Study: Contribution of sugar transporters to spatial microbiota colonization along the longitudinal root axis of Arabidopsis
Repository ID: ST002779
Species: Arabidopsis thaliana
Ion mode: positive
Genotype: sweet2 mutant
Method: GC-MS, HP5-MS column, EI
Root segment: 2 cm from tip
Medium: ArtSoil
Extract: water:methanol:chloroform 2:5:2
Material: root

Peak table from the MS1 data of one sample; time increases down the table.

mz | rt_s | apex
61.0 | 731 | 2.8e3
216.1 | 731 | 2.8e3
99.0 | 731 | 2.7e3
102.0 | 731 | 2.7e3
321.1 | 731 | 2.6e3
190.1 | 731 | 2.6e3
189.0 | 731 | 2.3e3
135.0 | 731 | 2.1e3
188.0 | 731 | 2.0e3
273.0 | 731 | 2.0e3
228.0 | 731 | 1.6e3
163.0 | 731 | 1.5e3
117.0 | 731 | 6.4e3
116.0 | 731 | 3.0e3
83.1 | 731 | 2.4e3
186.0 | 731 | 1.7e3
188.1 | 731 | 1.7e3
141.0 | 731 | 1.7e3
173.0 | 731 | 1.7e3
257.1 | 732 | 2.8e3
267.0 | 733 | 3.4e3
223.0 | 733 | 2.5e3
193.0 | 733 | 2.0e3
262.1 | 734 | 6.1e3
217.1 | 735 | 3.7e3
192.1 | 737 | 1.5e4
136.1 | 737 | 1.4e4
94.1 | 737 | 1.4e4
67.0 | 737 | 9.8e3
93.0 | 737 | 9.6e3
62.0 | 737 | 8.8e3
109.1 | 737 | 7.7e3
68.1 | 737 | 6.3e3
91.0 | 737 | 4.5e3
100.0 | 737 | 4.3e3
63.0 | 737 | 4.0e3
84.0 | 737 | 4.0e3
119.0 | 737 | 3.8e3
70.1 | 737 | 3.3e3
89.0 | 737 | 2.7e3
